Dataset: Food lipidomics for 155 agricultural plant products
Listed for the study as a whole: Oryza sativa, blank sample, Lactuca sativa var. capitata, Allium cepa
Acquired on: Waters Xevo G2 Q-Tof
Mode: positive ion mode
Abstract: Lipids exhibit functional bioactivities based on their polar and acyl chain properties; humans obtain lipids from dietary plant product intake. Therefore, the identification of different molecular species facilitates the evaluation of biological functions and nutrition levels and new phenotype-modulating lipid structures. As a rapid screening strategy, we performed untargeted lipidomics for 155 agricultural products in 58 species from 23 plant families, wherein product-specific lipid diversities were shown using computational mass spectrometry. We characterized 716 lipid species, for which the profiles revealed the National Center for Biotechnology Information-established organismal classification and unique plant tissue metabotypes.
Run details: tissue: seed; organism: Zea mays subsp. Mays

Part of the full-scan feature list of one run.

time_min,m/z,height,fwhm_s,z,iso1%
2.22,101.061,7.5e2,5,-,-
2.22,304.177,5.5e2,14,-,-
2.23,225.113,1.0e3,7,-,-
2.23,195.123,9.5e2,5,-,-
2.23,209.115,9.0e2,10,-,-
2.23,243.126,8.8e2,6,-,-
2.23,274.164,7.3e2,6,-,-
2.23,280.155,6.7e2,6,-,-
2.23,137.099,6.3e2,13,-,-
2.23,143.108,5.5e2,4,-,-
2.24,157.088,1.5e3,5,-,-
2.24,251.186,1.4e3,15,-,-
2.24,171.151,1.2e3,6,-,-
2.24,295.225,9.7e2,4,-,-
2.24,422.296,7.9e2,4,-,-
2.24,121.102,6.2e2,19,-,-
2.24,243.120,5.8e2,4,-,-
2.24,237.154,5.4e2,4,-,-
2.25,251.129,6.2e2,4,-,-
2.25,299.257,5.6e2,5,-,-
2.25,207.162,5.6e2,3,-,-
2.26,262.165,9.4e2,19,-,-
2.26,107.070,7.4e2,5,-,-
2.26,258.124,7.0e2,4,-,-
2.26,403.230,6.3e2,5,-,-
2.27,361.291,1.9e3,4,-,-
2.27,338.274,1.1e3,3,-,-
2.27,318.195,7.2e2,7,-,-
2.27,285.174,5.6e2,12,-,-
2.28,229.147,1.3e3,9,-,-
2.28,129.100,1.1e3,4,-,-
2.29,420.330,1.4e3,6,-,-
2.29,311.293,1.0e3,9,-,-
2.29,115.076,9.9e2,14,-,-
2.29,246.176,6.2e2,4,-,-
2.29,215.167,5.8e2,12,-,-
2.30,205.086,1.4e3,27,-,-
2.30,269.139,8.0e2,9,-,-
2.30,258.171,5.5e2,6,-,-
2.30,267.144,8.6e2,5,-,-
2.30,271.190,6.4e2,6,-,-
2.30,197.154,5.6e2,4,-,-
2.31,123.083,8.4e2,7,-,-
2.31,650.436,7.3e2,4,-,-
2.31,276.143,5.9e2,2,-,-
2.33,245.226,1.7e3,4,-,-
2.33,715.558,1.1e3,4,-,-
2.33,386.321,1.1e3,5,-,-
2.33,151.096,7.9e2,8,-,-
2.33,109.062,6.8e2,7,-,-
2.35,280.261,1.0e3,5,-,-
2.35,195.135,1.0e3,6,-,-
2.35,193.125,7.6e2,10,-,-
2.35,281.248,6.9e2,6,-,-
2.37,272.152,1.2e3,7,-,-
2.37,271.153,8.5e2,6,-,-
2.37,193.142,8.1e2,11,-,-
2.37,281.142,8.0e2,5,-,-
2.37,315.250,6.4e2,6,-,-
2.37,614.479,9.4e2,1,-,-
2.37,181.085,8.4e2,6,-,-
2.37,353.349,7.3e2,8,-,-
2.37,228.129,6.8e2,5,-,-
2.37,318.191,6.4e2,9,-,-
2.37,389.268,6.1e2,11,-,-
2.38,260.151,1.2e3,14,-,-
2.38,171.104,1.1e3,15,-,-
2.38,139.078,7.4e2,8,-,-
2.38,209.121,7.2e2,6,-,-
2.38,309.169,6.3e2,4,-,-
2.38,700.449,5.7e2,3,-,-
2.38,213.151,7.6e2,7,-,-
2.38,130.159,5.6e2,12,-,-
2.39,228.196,2.0e3,15,-,-
2.39,185.115,9.2e2,3,-,-
2.39,237.141,8.1e2,3,-,-
2.39,113.062,8.0e2,4,-,-
2.39,121.121,6.0e2,12,-,-
2.39,109.104,6.0e2,3,-,-
2.39,714.497,5.5e2,7,-,-
2.40,209.118,1.1e3,18,-,-
2.40,129.103,1.1e3,4,-,-
2.41,197.119,9.2e2,30,-,-
2.41,311.292,8.1e2,2,-,-
2.41,269.247,1.4e3,35,-,-
2.41,391.284,1.1e3,12,-,-
2.41,267.124,5.9e2,2,-,-
2.41,194.115,5.4e2,3,-,-
2.42,269.134,9.1e2,4,-,-
2.43,251.182,1.1e3,3,-,-
2.43,260.148,1.1e3,3,-,-
2.43,280.163,8.1e2,4,-,-
2.43,195.125,7.4e2,1,-,-
2.43,271.276,6.5e2,4,-,-
2.43,262.167,5.7e2,1,-,-
2.43,271.157,8.1e2,4,-,-
2.44,101.060,6.6e2,12,-,-
2.44,344.233,5.8e2,2,-,-
2.44,522.354,5.6e2,2,-,-
2.44,257.209,9.5e2,2,-,-
